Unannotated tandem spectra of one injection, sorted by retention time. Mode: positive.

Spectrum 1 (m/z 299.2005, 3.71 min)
- 69.0704 ... 33
- 81.0704 ... 35
- 83.0859 ... 54
- 95.0857 ... 43
- 97.1015 ... 38
- 117.0699 ... 38
- 131.0853 ... 77
- 143.0854 ... 34
- 145.1012 ... 50
- 157.1011 ... 36
- 161.0596 ... 35
- 171.1169 ... 33
- 175.0752 ... 86
- 187.0751 ... 58
- 189.0908 ... 65
- 253.1945 ... 56
- 271.1693 ... 97
- 299.2006 ... 100

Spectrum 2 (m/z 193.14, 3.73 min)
- 100.0760 ... 7
- 119.0493 ... 100
- 120.0526 ... 17
- 193.1417 ... 12

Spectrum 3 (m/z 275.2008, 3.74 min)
- 81.0704 ... 62
- 91.0547 ... 26
- 93.0703 ... 29
- 95.0860 ... 50
- 97.1016 ... 28
- 105.0703 ... 42
- 107.0857 ... 27
- 109.1014 ... 27
- 119.0858 ... 39
- 121.1014 ... 36
- 125.0599 ... 100
- 133.1012 ... 52
- 147.1167 ... 34
- 161.0961 ... 26
- 229.1953 ... 32
- 239.1796 ... 37
- 257.1898 ... 49
- 275.2007 ... 83

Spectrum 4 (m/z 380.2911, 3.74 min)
- 60.0563 ... 20
- 69.0705 ... 8
- 72.0561 ... 6
- 81.0704 ... 15
- 93.0701 ... 6
- 95.0857 ... 5
- 98.0968 ... 30
- 128.0819 ... 10
- 140.1181 ... 100
- 196.1443 ... 13
- 210.1603 ... 4
- 212.1754 ... 9
- 224.1753 ... 5
- 294.2173 ... 42
- 322.2477 ... 6
- 332.2693 ... 13
- 348.2649 ... 18
- 380.2910 ... 5

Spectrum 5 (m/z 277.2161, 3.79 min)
- 67.0548 ... 22
- 81.0703 ... 100
- 93.0702 ... 38
- 95.0857 ... 93
- 97.1015 ... 44
- 107.0856 ... 61
- 109.1013 ... 69
- 121.1011 ... 68
- 123.1167 ... 81
- 135.1167 ... 86
- 147.1167 ... 24
- 149.1322 ... 45
- 161.1319 ... 26
- 175.1478 ... 21
- 231.2102 ... 72
- 241.1950 ... 52
- 259.2052 ... 63
- 277.2156 ... 64

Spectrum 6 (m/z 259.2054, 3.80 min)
- 81.0702 ... 28
- 95.0858 ... 42
- 107.0856 ... 28
- 109.1012 ... 36
- 119.0856 ... 20
- 121.1012 ... 27
- 135.1166 ... 43
- 145.1008 ... 32
- 147.1168 ... 24
- 149.1322 ... 38
- 159.1165 ... 34
- 161.1321 ... 21
- 171.1164 ... 21
- 175.1480 ... 24
- 185.1323 ... 37
- 231.2102 ... 19
- 241.1945 ... 92
- 259.2052 ... 100

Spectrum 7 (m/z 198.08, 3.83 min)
- 165.0544 ... 100
- 166.0576 ... 22

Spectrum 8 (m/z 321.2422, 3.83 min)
- 60.0562 ... 41
- 69.0705 ... 43
- 81.0704 ... 80
- 93.0702 ... 67
- 95.0858 ... 100
- 105.0701 ... 37
- 107.0857 ... 67
- 109.1015 ... 53
- 119.0858 ... 37
- 121.1012 ... 61
- 133.1010 ... 44
- 135.1168 ... 51
- 147.1166 ... 43
- 149.1324 ... 39
- 151.1115 ... 48
- 159.1165 ... 40
- 285.2203 ... 61
- 303.2307 ... 41

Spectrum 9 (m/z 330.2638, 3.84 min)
- 57.0705 ... 19
- 60.0450 ... 100
- 67.0547 ... 6
- 71.0861 ... 22
- 80.0498 ... 6
- 81.0703 ... 14
- 95.0857 ... 6
- 120.0808 ... 15
- 121.0648 ... 6
- 123.1168 ... 9
- 141.1272 ... 40
- 154.1224 ... 4
- 156.1019 ... 9
- 172.1329 ... 13
- 174.1123 ... 5
- 299.0179 ... 6
- 312.2525 ... 10
- 330.2638 ... 25

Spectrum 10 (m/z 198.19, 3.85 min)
- 165.0544 ... 100
- 166.0578 ... 31

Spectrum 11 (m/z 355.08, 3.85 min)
- 69.0341 ... 100
- 70.0374 ... 9
- 165.0545 ... 87
- 166.0580 ... 18
- 215.0103 ... 11
- 216.0138 ... 12
- 217.0073 ... 58
- 286.0555 ... 9
- 287.0493 ... 34

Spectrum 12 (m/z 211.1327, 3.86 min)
- 55.0549 ... 27
- 67.0548 ... 25
- 79.0546 ... 23
- 81.0339 ... 100
- 81.0703 ... 39
- 83.0495 ... 49
- 83.0860 ... 40
- 91.0546 ... 25
- 93.0703 ... 21
- 95.0494 ... 34
- 95.0859 ... 22
- 105.0702 ... 23
- 119.0857 ... 21
- 133.1012 ... 20
- 147.1163 ... 15
- 157.1010 ... 19
- 175.1114 ... 16
- 193.1226 ... 16

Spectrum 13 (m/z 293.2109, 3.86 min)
- 55.0550 ... 22
- 67.0547 ... 30
- 79.0545 ... 22
- 81.0703 ... 43
- 83.0859 ... 20
- 93.0704 ... 29
- 95.0495 ... 100
- 95.0859 ... 32
- 107.0857 ... 26
- 109.1011 ... 23
- 119.0856 ... 22
- 133.1010 ... 24
- 145.1011 ... 21
- 149.0959 ... 30
- 151.1113 ... 29
- 163.1116 ... 44
- 275.2000 ... 20
- 293.2111 ... 72

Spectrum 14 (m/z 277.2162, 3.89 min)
- 55.0186 ... 36
- 55.0550 ... 42
- 67.0548 ... 59
- 69.0705 ... 55
- 79.0546 ... 53
- 81.0703 ... 80
- 93.0703 ... 100
- 95.0857 ... 66
- 107.0857 ... 78
- 109.1015 ... 39
- 111.0807 ... 65
- 121.1013 ... 66
- 128.1182 ... 37
- 133.1009 ... 40
- 135.1169 ... 60
- 147.1168 ... 36
- 196.1803 ... 37
- 277.2157 ... 49

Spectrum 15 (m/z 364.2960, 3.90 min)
- 60.0563 ... 100
- 69.0704 ... 36
- 72.0561 ... 12
- 81.0703 ... 86
- 83.0496 ... 12
- 84.0560 ... 15
- 93.0703 ... 11
- 95.0858 ... 22
- 128.1182 ... 85
- 137.1323 ... 10
- 142.0973 ... 20
- 196.1811 ... 11
- 210.1598 ... 50
- 212.1754 ... 11
- 228.1704 ... 34
- 282.2543 ... 25
- 346.2852 ... 16
- 364.2952 ... 85

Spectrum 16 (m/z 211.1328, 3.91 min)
- 55.0549 ... 22
- 67.0548 ... 25
- 79.0547 ... 24
- 81.0339 ... 100
- 81.0703 ... 33
- 83.0496 ... 47
- 83.0859 ... 40
- 91.0546 ... 26
- 93.0702 ... 18
- 95.0495 ... 34
- 95.0858 ... 21
- 105.0701 ... 23
- 119.0857 ... 25
- 133.1012 ... 18
- 147.1168 ... 17
- 157.1011 ... 21
- 175.1115 ... 16
- 193.1222 ... 17

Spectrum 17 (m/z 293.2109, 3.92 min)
- 55.0549 ... 32
- 67.0547 ... 28
- 69.0705 ... 19
- 79.0547 ... 23
- 81.0703 ... 37
- 83.0860 ... 17
- 93.0703 ... 34
- 95.0495 ... 100
- 95.0858 ... 35
- 107.0856 ... 29
- 119.0859 ... 22
- 121.1012 ... 24
- 133.1011 ... 21
- 149.0960 ... 26
- 151.1116 ... 28
- 163.1114 ... 46
- 275.1994 ... 18
- 293.2109 ... 72

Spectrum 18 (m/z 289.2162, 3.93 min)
- 81.0704 ... 26
- 93.0702 ... 17
- 95.0859 ... 60
- 97.1016 ... 15
- 107.0858 ... 23
- 109.1015 ... 29
- 121.1013 ... 28
- 133.1013 ... 16
- 135.1169 ... 44
- 147.1168 ... 51
- 149.1325 ... 45
- 159.1168 ... 18
- 161.1324 ... 35
- 173.1325 ... 20
- 187.1484 ... 27
- 193.1226 ... 17
- 243.2107 ... 100
- 289.2157 ... 28

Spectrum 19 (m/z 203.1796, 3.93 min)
- 67.0547 ... 6
- 69.0703 ... 9
- 81.0703 ... 33
- 84.9602 ... 8
- 91.0546 ... 7
- 93.0702 ... 11
- 95.0859 ... 64
- 105.0701 ... 31
- 107.0858 ... 43
- 109.1014 ... 41
- 119.0857 ... 35
- 121.1012 ... 23
- 123.1168 ... 8
- 133.1012 ... 39
- 147.1167 ... 68
- 161.1324 ... 28
- 175.1482 ... 18
- 203.1793 ... 100

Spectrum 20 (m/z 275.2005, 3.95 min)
- 67.0547 ... 30
- 69.0704 ... 32
- 79.0547 ... 28
- 81.0704 ... 61
- 91.0547 ... 47
- 93.0703 ... 50
- 95.0860 ... 45
- 105.0701 ... 89
- 107.0858 ... 46
- 119.0856 ... 90
- 121.1015 ... 31
- 133.1011 ... 99
- 145.1011 ... 44
- 147.1166 ... 100
- 159.1167 ... 32
- 173.1321 ... 31
- 229.1950 ... 27
- 275.2004 ... 92

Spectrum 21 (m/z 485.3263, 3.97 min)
- 95.0858 ... 32
- 107.0857 ... 37
- 109.1013 ... 29
- 119.0857 ... 35
- 121.1011 ... 48
- 133.1011 ... 100
- 135.1163 ... 39
- 145.1010 ... 42
- 147.1168 ... 43
- 159.1164 ... 53
- 161.1321 ... 65
- 163.1475 ... 48
- 173.1328 ... 46
- 187.1483 ... 41
- 193.1585 ... 29
- 201.1633 ... 45
- 205.1584 ... 33
- 231.1734 ... 38

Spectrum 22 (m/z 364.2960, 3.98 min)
- 60.0563 ... 89
- 69.0704 ... 67
- 72.0562 ... 100
- 81.0703 ... 99
- 93.0701 ... 35
- 95.0859 ... 33
- 107.0858 ... 42
- 109.1015 ... 31
- 123.1168 ... 19
- 133.1012 ... 25
- 135.1169 ... 12
- 151.1118 ... 27
- 194.1649 ... 22
- 196.1800 ... 18
- 210.1606 ... 30
- 212.1754 ... 35
- 228.1706 ... 89
- 364.2956 ... 100

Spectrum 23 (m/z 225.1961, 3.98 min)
- 61.0402 ... 9
- 83.0860 ... 13
- 100.1123 ... 82
- 143.1177 ... 20
- 225.1959 ... 100

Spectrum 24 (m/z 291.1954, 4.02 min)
- 67.0548 ... 32
- 79.0546 ... 53
- 81.0703 ... 85
- 91.0546 ... 33
- 93.0701 ... 42
- 97.1014 ... 41
- 105.0701 ... 34
- 107.0857 ... 47
- 109.0650 ... 37
- 117.0700 ... 37
- 119.0856 ... 100
- 121.0648 ... 39
- 131.0854 ... 57
- 135.0804 ... 82
- 145.1010 ... 67
- 147.0802 ... 81
- 273.1849 ... 41
- 291.1948 ... 38

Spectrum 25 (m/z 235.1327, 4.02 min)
- 67.0547 ... 9
- 79.0546 ... 9
- 81.0703 ... 10
- 93.0700 ... 10
- 95.0859 ... 9
- 97.0289 ... 6
- 105.0700 ... 7
- 107.0858 ... 16
- 119.0857 ... 9
- 121.0649 ... 6
- 123.0441 ... 100
- 133.1012 ... 8
- 137.0598 ... 7
- 147.0800 ... 8
- 159.1166 ... 6
- 161.1322 ... 8
- 171.1163 ... 7
- 199.1477 ... 9

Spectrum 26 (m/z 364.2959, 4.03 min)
- 60.0562 ... 75
- 69.0704 ... 65
- 72.0561 ... 40
- 81.0703 ... 100
- 93.0701 ... 28
- 95.0860 ... 33
- 107.0857 ... 37
- 123.1168 ... 22
- 125.0959 ... 19
- 128.1182 ... 26
- 143.1069 ... 18
- 151.1115 ... 22
- 196.1804 ... 26
- 210.1599 ... 28
- 212.1754 ... 41
- 228.1705 ... 70
- 332.2691 ... 39
- 364.2956 ... 73

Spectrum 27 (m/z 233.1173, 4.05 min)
- 91.0545 ... 12
- 95.0859 ... 12
- 105.0703 ... 14
- 117.0703 ... 18
- 131.0855 ... 10
- 143.0857 ... 10
- 145.1012 ... 63
- 155.0847 ... 18
- 158.0723 ... 22
- 173.0960 ... 100
- 173.1322 ... 27
- 174.0993 ... 12
- 175.1118 ... 10
- 187.1120 ... 11
- 187.1480 ... 12
- 197.1328 ... 9
- 201.0909 ... 53
- 215.1427 ... 34

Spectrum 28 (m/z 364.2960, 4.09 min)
- 60.0563 ... 56
- 69.0704 ... 73
- 72.0562 ... 32
- 81.0703 ... 58
- 84.0561 ... 27
- 95.0860 ... 17
- 109.1013 ... 46
- 123.1169 ... 21
- 128.1183 ... 62
- 140.1181 ... 25
- 192.1493 ... 24
- 196.1808 ... 99
- 208.1807 ... 28
- 210.1599 ... 53
- 228.1705 ... 24
- 332.2695 ... 100
- 346.2851 ... 23
- 364.2957 ... 86

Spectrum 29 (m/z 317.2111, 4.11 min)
- 111.0443 ... 48
- 119.0856 ... 77
- 133.1012 ... 52
- 135.1168 ... 48
- 145.1011 ... 39
- 147.1168 ... 100
- 157.1012 ... 38
- 159.1167 ... 50
- 171.1170 ... 42
- 173.1324 ... 44
- 185.1325 ... 41
- 189.1638 ... 38
- 197.1323 ... 38
- 199.1481 ... 52
- 201.1637 ... 82
- 227.1426 ... 50
- 245.1531 ... 34
- 299.2003 ... 51

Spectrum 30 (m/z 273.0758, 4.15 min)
- 213.0547 ... 2
- 228.0415 ... 20
- 229.0458 ... 2
- 243.0651 ... 40
- 244.0692 ... 4
- 255.0652 ... 7
- 273.0756 ... 100

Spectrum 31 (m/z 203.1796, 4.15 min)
- 67.0547 ... 4
- 69.0704 ... 4
- 81.0704 ... 20
- 84.9602 ... 6
- 93.0703 ... 12
- 95.0859 ... 60
- 105.0701 ... 16
- 107.0858 ... 33
- 109.1015 ... 38
- 119.0857 ... 18
- 121.1013 ... 20
- 123.1170 ... 8
- 133.1012 ... 20
- 135.1166 ... 4
- 147.1168 ... 42
- 161.1324 ... 17
- 175.1482 ... 11
- 203.1794 ... 100

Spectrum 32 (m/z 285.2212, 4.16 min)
- 64.0470 ... 17
- 81.0703 ... 31
- 95.0859 ... 31
- 107.0857 ... 18
- 109.1013 ... 23
- 131.0854 ... 47
- 133.1012 ... 17
- 145.1010 ... 64
- 157.1012 ... 31
- 159.1166 ... 47
- 169.1006 ... 18
- 171.1166 ... 20
- 173.1322 ... 22
- 185.1324 ... 17
- 227.1798 ... 19
- 239.1790 ... 24
- 267.2103 ... 35
- 285.2210 ... 100

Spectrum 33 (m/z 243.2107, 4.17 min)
- 81.0703 ... 20
- 95.0858 ... 34
- 105.0701 ... 18
- 107.0857 ... 19
- 109.1014 ... 21
- 119.0856 ... 22
- 121.1012 ... 19
- 133.1011 ... 20
- 135.1169 ... 22
- 145.1011 ... 16
- 147.1167 ... 37
- 149.1325 ... 14
- 159.1168 ... 18
- 161.1322 ... 26
- 173.1324 ... 31
- 187.1480 ... 34
- 201.1635 ... 12
- 243.2105 ... 100

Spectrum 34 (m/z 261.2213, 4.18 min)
- 81.0704 ... 30
- 93.0703 ... 14
- 95.0859 ... 100
- 97.1015 ... 34
- 107.0858 ... 20
- 109.1014 ... 69
- 123.1170 ... 28
- 133.1013 ... 30
- 135.1169 ... 22
- 137.0961 ... 16
- 147.1168 ... 29
- 149.1325 ... 14
- 151.1118 ... 39
- 161.1324 ... 19
- 187.1481 ... 17
- 205.1589 ... 14
- 243.2105 ... 30
- 261.2212 ... 92

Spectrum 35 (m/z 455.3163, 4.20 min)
- 85.0653 ... 34
- 95.0859 ... 50
- 107.0859 ... 52
- 109.1016 ... 49
- 119.0857 ... 50
- 121.1012 ... 53
- 133.1013 ... 100
- 135.1169 ... 42
- 145.1010 ... 41
- 147.1168 ... 52
- 159.1169 ... 56
- 161.1325 ... 62
- 173.1330 ... 37
- 177.1274 ... 33
- 185.1325 ... 53
- 187.1484 ... 62
- 201.1645 ... 42
- 205.1587 ... 37

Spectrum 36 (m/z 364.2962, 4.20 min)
- 60.0564 ... 18
- 69.0704 ... 19
- 84.0813 ... 100
- 98.0717 ... 27
- 98.0969 ... 49
- 128.1183 ... 13
- 140.1184 ... 20
- 152.1182 ... 22
- 166.1339 ... 58
- 180.1496 ... 40
- 194.1653 ... 22
- 196.1813 ... 17
- 208.1809 ... 22
- 220.1806 ... 15
- 234.1966 ... 57
- 262.2280 ... 48
- 306.2543 ... 16
- 332.2697 ... 32

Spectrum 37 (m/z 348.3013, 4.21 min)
- 60.0564 ... 100
- 69.0705 ... 33
- 72.0563 ... 8
- 81.0705 ... 35
- 93.0703 ... 22
- 95.0859 ... 11
- 107.0859 ... 14
- 109.1015 ... 6
- 128.1183 ... 25
- 135.1170 ... 20
- 140.1181 ... 4
- 194.1652 ... 26
- 196.1810 ... 29
- 212.1761 ... 12
- 280.2387 ... 10
- 330.2911 ... 8
- 348.3012 ... 42

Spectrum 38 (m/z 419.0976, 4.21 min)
- 343.0450 ... 6
- 361.0552 ... 5
- 371.0399 ... 7
- 374.0259 ... 4
- 375.0712 ... 24
- 389.0505 ... 100
- 390.0537 ... 11
- 404.0739 ... 27

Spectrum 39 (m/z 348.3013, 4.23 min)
- 60.0564 ... 100
- 69.0705 ... 26
- 72.0563 ... 11
- 81.0704 ... 46
- 82.0737 ... 5
- 93.0703 ... 17
- 95.0860 ... 11
- 107.0859 ... 10
- 135.1169 ... 12
- 194.1653 ... 25
- 195.1689 ... 7
- 196.1810 ... 11
- 212.1759 ... 5
- 330.2904 ... 6
- 348.3010 ... 9

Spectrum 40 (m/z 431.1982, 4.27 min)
- 195.0917 ... 10
- 220.0869 ... 100
- 221.0901 ... 9
- 237.1134 ... 23
- 313.1446 ... 51
- 314.1481 ... 7
- 431.1978 ... 87

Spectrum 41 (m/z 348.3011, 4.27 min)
- 60.0563 ... 100
- 69.0704 ... 23
- 72.0562 ... 11
- 81.0703 ... 37
- 93.0702 ... 17
- 95.0859 ... 14
- 107.0858 ... 9
- 128.1182 ... 5
- 135.1167 ... 9
- 194.1651 ... 20
- 196.1808 ... 17
- 212.1758 ... 14
- 330.2899 ... 6
- 348.3007 ... 26

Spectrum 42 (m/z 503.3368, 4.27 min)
- 69.0704 ... 14
- 81.0705 ... 22
- 93.0704 ... 15
- 95.0858 ... 64
- 107.0857 ... 36
- 109.1014 ... 73
- 119.0857 ... 16
- 121.1012 ... 41
- 123.1167 ... 22
- 127.1117 ... 23
- 133.1010 ... 29
- 135.1166 ... 19
- 137.1323 ... 14
- 145.1008 ... 13
- 147.1169 ... 21
- 159.1170 ... 19
- 161.1321 ... 13
- 175.1481 ... 100

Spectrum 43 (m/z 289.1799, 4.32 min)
- 57.0342 ... 22
- 81.0704 ... 13
- 93.0702 ... 11
- 95.0859 ... 17
- 107.0858 ... 15
- 109.1013 ... 16
- 119.0857 ... 14
- 121.1014 ... 15
- 135.0804 ... 10
- 135.1169 ... 14
- 147.0806 ... 9
- 149.1323 ... 10
- 159.0804 ... 28
- 163.1480 ... 14
- 233.1535 ... 11
- 243.2105 ... 17
- 271.1691 ... 14
- 289.1798 ... 100

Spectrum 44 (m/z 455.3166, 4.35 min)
- 81.0705 ... 39
- 85.0654 ... 32
- 95.0861 ... 100
- 107.0859 ... 72
- 109.1015 ... 97
- 119.0858 ... 39
- 121.1013 ... 91
- 123.1171 ... 38
- 133.1014 ... 48
- 135.1169 ... 48
- 145.1011 ... 33
- 147.1166 ... 43
- 159.1176 ... 39
- 161.1322 ... 37
- 163.1480 ... 34
- 177.1641 ... 42
- 185.1322 ... 35
- 187.1483 ... 33

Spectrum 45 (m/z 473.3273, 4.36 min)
- 69.0706 ... 20
- 81.0705 ... 26
- 85.0655 ... 19
- 93.0704 ... 19
- 95.0861 ... 86
- 107.0861 ... 36
- 109.1016 ... 70
- 119.0859 ... 18
- 121.1016 ... 45
- 123.1174 ... 39
- 127.1123 ... 33
- 133.1014 ... 30
- 135.1172 ... 24
- 147.1170 ... 28
- 173.1335 ... 18
- 175.1486 ... 100
- 185.1329 ... 23
- 189.1281 ... 18

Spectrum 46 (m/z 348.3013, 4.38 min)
- 60.0563 ... 100
- 69.0705 ... 21
- 71.0496 ... 6
- 72.0562 ... 9
- 81.0704 ... 32
- 85.0653 ... 10
- 93.0703 ... 21
- 95.0859 ... 10
- 107.0859 ... 19
- 109.1015 ... 5
- 128.1183 ... 13
- 135.1169 ... 13
- 153.1274 ... 10
- 194.1651 ... 7
- 196.1808 ... 30
- 212.1756 ... 10
- 280.2376 ... 5
- 348.3011 ... 24

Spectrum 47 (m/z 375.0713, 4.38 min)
- 63.8982 ... 12
- 314.0406 ... 6
- 315.0491 ... 4
- 316.0580 ... 8
- 329.0291 ... 17
- 331.0443 ... 5
- 342.0372 ... 63
- 343.0422 ... 7
- 344.0525 ... 23
- 345.0235 ... 23
- 359.0383 ... 8
- 360.0475 ... 100
- 361.0512 ... 10
- 375.0711 ... 84

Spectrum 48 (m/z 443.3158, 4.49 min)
- 57.0705 ... 12
- 67.0548 ... 14
- 69.0705 ... 12
- 81.0704 ... 74
- 83.0860 ... 10
- 95.0859 ... 96
- 107.0856 ... 9
- 109.1014 ... 41
- 121.1014 ... 10
- 123.1169 ... 45
- 133.1009 ... 7
- 135.1170 ... 11
- 137.1324 ... 100
- 147.1168 ... 10
- 149.1323 ... 9
- 217.1224 ... 16
- 263.1275 ... 7
- 280.2652 ... 9

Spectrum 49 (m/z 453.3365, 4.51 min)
- 81.0703 ... 70
- 93.0706 ... 42
- 95.0859 ... 100
- 107.0857 ... 94
- 109.1015 ... 82
- 119.0856 ... 62
- 121.1014 ... 71
- 123.1170 ... 44
- 133.1012 ... 65
- 135.1167 ... 53
- 145.1010 ... 47
- 147.1168 ... 63
- 159.1168 ... 72
- 161.1325 ... 53
- 173.1324 ... 47
- 187.1477 ... 56
- 189.1636 ... 45
- 201.1637 ... 59

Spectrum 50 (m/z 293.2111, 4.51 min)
- 55.0549 ... 23
- 67.0548 ... 29
- 69.0704 ... 22
- 71.0861 ... 66
- 79.0546 ... 20
- 81.0703 ... 26
- 83.0859 ... 22
- 91.0544 ... 19
- 93.0703 ... 32
- 95.0495 ... 29
- 95.0859 ... 31
- 99.0807 ... 32
- 107.0494 ... 27
- 133.1012 ... 24
- 151.1116 ... 100
- 161.0959 ... 33
- 163.1116 ... 42
- 177.1273 ... 46

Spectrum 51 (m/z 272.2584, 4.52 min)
- 57.0705 ... 15
- 58.0658 ... 37
- 71.0860 ... 11
- 85.1016 ... 5
- 104.0708 ... 61
- 272.2582 ... 100

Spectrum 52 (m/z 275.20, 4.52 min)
- 69.0704 ... 31
- 71.0861 ... 65
- 81.0703 ... 34
- 91.0546 ... 39
- 93.0701 ... 41
- 95.0858 ... 54
- 99.0807 ... 47
- 105.0700 ... 44
- 107.0857 ... 33
- 119.0855 ... 51
- 133.1010 ... 59
- 145.1009 ... 33
- 147.1166 ... 54
- 151.1119 ... 37
- 159.1167 ... 69
- 161.0960 ... 52
- 257.1894 ... 36
- 275.2002 ... 100

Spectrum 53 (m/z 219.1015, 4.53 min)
- 129.0698 ... 13
- 131.0855 ... 29
- 141.0697 ... 17
- 157.0647 ... 18
- 158.0724 ... 7
- 159.0803 ... 27
- 159.1171 ... 4
- 169.0644 ... 15
- 170.0724 ... 6
- 174.0674 ... 47
- 175.0751 ... 11
- 186.0672 ... 13
- 189.0909 ... 100
- 190.0941 ... 8
- 191.1066 ... 5
- 201.0908 ... 40
- 219.1013 ... 42

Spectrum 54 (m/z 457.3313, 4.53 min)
- 57.0704 ... 10
- 67.0548 ... 10
- 69.0704 ... 14
- 81.0703 ... 79
- 83.0859 ... 11
- 93.0701 ... 10
- 95.0858 ... 100
- 107.0855 ... 12
- 109.1014 ... 47
- 121.1012 ... 17
- 123.1169 ... 48
- 133.1014 ... 10
- 135.1171 ... 11
- 137.1323 ... 99
- 145.1011 ... 11
- 149.1323 ... 11
- 213.1272 ... 10
- 215.1429 ... 14

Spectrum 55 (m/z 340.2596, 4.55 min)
- 60.0562 ... 14
- 69.0705 ... 45
- 72.0562 ... 66
- 81.0704 ... 85
- 93.0702 ... 80
- 95.0859 ... 30
- 107.0856 ... 14
- 111.0805 ... 26
- 126.0916 ... 13
- 135.1167 ... 16
- 168.1125 ... 12
- 186.1235 ... 74
- 194.1651 ... 11
- 204.1340 ... 78
- 212.1755 ... 31
- 230.1859 ... 54
- 322.2484 ... 38
- 340.2594 ... 100

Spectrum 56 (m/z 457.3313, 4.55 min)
- 57.0705 ... 9
- 67.0548 ... 12
- 69.0704 ... 10
- 81.0703 ... 72
- 83.0860 ... 12
- 95.0859 ... 100
- 96.0891 ... 9
- 107.0859 ... 10
- 109.1014 ... 43
- 121.1013 ... 13
- 123.1170 ... 40
- 135.1171 ... 10
- 137.1324 ... 94
- 138.1355 ... 13
- 149.1321 ... 7
- 171.1162 ... 7
- 213.1265 ... 8
- 215.1431 ... 11

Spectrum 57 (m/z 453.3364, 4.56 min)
- 95.0858 ... 76
- 105.0701 ... 34
- 107.0856 ... 67
- 109.1014 ... 50
- 119.0856 ... 63
- 121.1012 ... 58
- 133.1012 ... 63
- 135.1169 ... 32
- 145.1008 ... 53
- 147.1165 ... 33
- 159.1167 ... 68
- 161.1324 ... 38
- 173.1322 ... 34
- 175.1481 ... 39
- 187.1480 ... 59
- 189.1637 ... 91
- 201.1635 ... 100
- 215.1791 ... 37

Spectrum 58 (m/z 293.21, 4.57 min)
- 67.0549 ... 12
- 71.0861 ... 14
- 81.0705 ... 16
- 83.0859 ... 8
- 93.0704 ... 11
- 95.0495 ... 40
- 95.0859 ... 18
- 107.0859 ... 11
- 109.1015 ... 8
- 119.0855 ... 9
- 133.1012 ... 8
- 145.1009 ... 8
- 149.0961 ... 11
- 151.1118 ... 100
- 163.1116 ... 13
- 177.1280 ... 9
- 275.2020 ... 8
- 293.2106 ... 10

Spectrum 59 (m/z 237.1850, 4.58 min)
- 53.0028 ... 7
- 55.9351 ... 14
- 71.0497 ... 100
- 81.0703 ... 13
- 89.0601 ... 33
- 93.0702 ... 18
- 107.0857 ... 16
- 109.1015 ... 10
- 121.1011 ... 13
- 127.1118 ... 21
- 145.1011 ... 11
- 147.1167 ... 38
- 149.1324 ... 46
- 151.1123 ... 8
- 183.9121 ... 18
- 201.9228 ... 7
- 213.9227 ... 25
- 219.1744 ... 8

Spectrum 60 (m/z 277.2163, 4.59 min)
- 55.0549 ... 23
- 67.0548 ... 48
- 69.0704 ... 32
- 79.0548 ... 45
- 81.0703 ... 62
- 83.0860 ... 25
- 93.0702 ... 100
- 95.0858 ... 56
- 105.0701 ... 24
- 107.0857 ... 64
- 109.1013 ... 32
- 111.0806 ... 24
- 119.0856 ... 26
- 121.1013 ... 53
- 133.1010 ... 28
- 135.1167 ... 56
- 149.1324 ... 30
- 277.2160 ... 36

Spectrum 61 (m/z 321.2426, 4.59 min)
- 60.0563 ... 46
- 69.0704 ... 40
- 81.0703 ... 72
- 93.0702 ... 100
- 95.0859 ... 62
- 107.0856 ... 63
- 109.0650 ... 37
- 109.1014 ... 45
- 121.1013 ... 38
- 123.1169 ... 50
- 133.1012 ... 34
- 135.1167 ... 58
- 151.1111 ... 43
- 170.1284 ... 38
- 273.2208 ... 34
- 285.2206 ... 54
- 303.2313 ... 69
- 321.2390 ... 39

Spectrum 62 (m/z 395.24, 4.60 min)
- 98.0967 ... 100
- 182.1540 ... 16
- 195.0991 ... 8
- 311.1171 ... 55
- 312.1188 ... 5
- 335.2191 ... 6
- 395.2398 ... 6

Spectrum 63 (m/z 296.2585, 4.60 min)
- 55.0549 ... 35
- 56.0502 ... 34
- 63.9160 ... 49
- 67.0548 ... 81
- 69.0705 ... 44
- 79.0547 ... 82
- 81.0704 ... 93
- 82.0657 ... 65
- 91.0547 ... 60
- 93.0703 ... 100
- 95.0858 ... 86
- 105.0702 ... 47
- 107.0857 ... 51
- 109.1012 ... 37
- 119.0858 ... 55
- 133.1009 ... 34
- 248.2370 ... 46
- 278.2477 ... 82

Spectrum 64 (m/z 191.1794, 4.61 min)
- 55.0548 ... 8
- 57.0705 ... 8
- 67.0548 ... 8
- 69.0704 ... 27
- 79.0546 ... 6
- 81.0703 ... 13
- 83.0859 ... 21
- 93.0702 ... 24
- 95.0858 ... 81
- 97.1015 ... 16
- 107.0857 ... 51
- 109.1013 ... 84
- 121.1012 ... 68
- 123.1170 ... 9
- 135.1167 ... 98
- 136.1200 ... 7
- 149.1323 ... 41
- 191.1792 ... 100

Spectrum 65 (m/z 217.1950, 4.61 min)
- 67.0548 ... 5
- 69.0704 ... 8
- 81.0703 ... 10
- 83.0859 ... 6
- 93.0702 ... 11
- 95.0858 ... 30
- 105.0701 ... 14
- 107.0858 ... 18
- 109.1013 ... 33
- 119.0856 ... 17
- 121.1012 ... 29
- 123.1169 ... 12
- 133.1011 ... 24
- 135.1167 ... 13
- 147.1167 ... 31
- 161.1323 ... 41
- 175.1479 ... 11
- 217.1949 ... 100

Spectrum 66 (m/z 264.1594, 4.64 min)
- 57.0706 ... 17
- 93.0338 ... 5
- 95.0495 ... 22
- 111.0444 ... 10
- 123.0442 ... 98
- 149.0232 ... 23
- 166.0498 ... 100
- 167.0532 ... 6
- 264.1593 ... 13

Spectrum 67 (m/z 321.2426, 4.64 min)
- 69.0705 ... 20
- 95.0860 ... 35
- 109.1015 ... 27
- 131.0856 ... 20
- 143.0855 ... 22
- 145.1013 ... 21
- 153.1273 ... 45
- 171.1168 ... 28
- 175.1119 ... 33
- 183.1166 ... 20
- 211.1480 ... 20
- 227.1793 ... 45
- 239.1791 ... 21
- 257.1902 ... 20
- 257.2263 ... 21
- 267.2107 ... 40
- 285.2213 ... 100
- 303.2320 ... 29

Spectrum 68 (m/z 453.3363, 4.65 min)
- 81.0703 ... 51
- 95.0859 ... 80
- 107.0859 ... 55
- 109.1015 ... 56
- 119.0856 ... 57
- 121.1013 ... 63
- 133.1012 ... 55
- 135.1165 ... 48
- 145.1010 ... 50
- 147.1167 ... 44
- 159.1167 ... 46
- 161.1325 ... 54
- 173.1325 ... 56
- 175.1477 ... 45
- 187.1483 ... 74
- 189.1638 ... 49
- 201.1636 ... 100
- 203.1795 ... 33

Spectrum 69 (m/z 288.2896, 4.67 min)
- 70.0657 ... 4
- 81.0703 ... 4
- 88.0760 ... 12
- 93.0700 ... 4
- 95.0859 ... 6
- 106.0866 ... 10
- 107.0855 ... 5
- 109.1014 ... 5
- 119.0858 ... 5
- 121.1010 ... 3
- 123.1169 ... 3
- 133.1012 ... 5
- 135.1169 ... 4
- 147.1170 ... 3
- 149.1330 ... 3
- 243.2109 ... 10
- 270.2787 ... 11
- 288.2895 ... 100

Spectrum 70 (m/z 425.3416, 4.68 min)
- 69.0705 ... 40
- 81.0704 ... 68
- 95.0859 ... 100
- 107.0858 ... 47
- 109.1014 ... 75
- 119.0856 ... 38
- 121.1013 ... 52
- 123.1170 ... 62
- 133.1012 ... 74
- 135.1168 ... 44
- 137.1325 ... 48
- 147.1168 ... 54
- 149.1324 ... 35
- 159.1167 ... 40
- 161.1325 ... 55
- 173.1324 ... 32
- 227.1793 ... 43
- 351.3048 ... 36

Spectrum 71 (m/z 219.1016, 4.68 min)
- 95.0859 ... 11
- 129.0699 ... 13
- 131.0855 ... 27
- 141.0701 ... 15
- 145.1012 ... 9
- 157.0646 ... 16
- 159.0806 ... 31
- 159.1168 ... 10
- 169.0644 ... 14
- 173.1328 ... 9
- 174.0675 ... 45
- 175.0749 ... 11
- 186.0672 ... 11
- 189.0910 ... 100
- 190.0942 ... 11
- 201.0909 ... 36
- 201.1639 ... 16
- 219.1013 ... 43

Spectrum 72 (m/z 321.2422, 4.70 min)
- 69.0704 ... 36
- 81.0702 ... 33
- 93.0701 ... 34
- 95.0858 ... 49
- 109.1013 ... 39
- 123.1170 ... 33
- 131.0853 ... 25
- 145.1011 ... 36
- 151.1114 ... 68
- 153.1270 ... 46
- 171.1165 ... 25
- 175.1114 ... 36
- 227.1790 ... 47
- 257.1901 ... 25
- 267.2104 ... 34
- 285.2209 ... 100
- 303.2315 ... 30
- 321.2414 ... 56

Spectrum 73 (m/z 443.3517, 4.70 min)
- 67.0548 ... 13
- 69.0703 ... 15
- 81.0703 ... 73
- 83.0860 ... 13
- 95.0858 ... 100
- 107.0857 ... 19
- 109.1014 ... 63
- 119.0856 ... 14
- 121.1014 ... 17
- 123.1168 ... 46
- 133.1015 ... 14
- 135.1170 ... 16
- 137.1324 ... 83
- 149.1318 ... 14
- 159.1170 ... 13
- 199.1481 ... 25
- 201.1633 ... 39
- 245.1541 ... 21

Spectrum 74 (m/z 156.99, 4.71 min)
- 74.9380 ... 32
- 78.9974 ... 5
- 92.9484 ... 10
- 97.0078 ... 12
- 106.9921 ... 29
- 115.9641 ... 100
- 125.0025 ... 41
- 133.9744 ... 19

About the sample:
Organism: Euphorbiaceae
Mass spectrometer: Q-Exactive Plus
Preparation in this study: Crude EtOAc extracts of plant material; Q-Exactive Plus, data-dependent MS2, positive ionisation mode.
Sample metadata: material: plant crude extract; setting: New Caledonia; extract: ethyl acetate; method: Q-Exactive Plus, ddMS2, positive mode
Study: New Caledonian Euphorbiaceae part1
Tags: euphorbiaceae, new-caledonia
MassIVE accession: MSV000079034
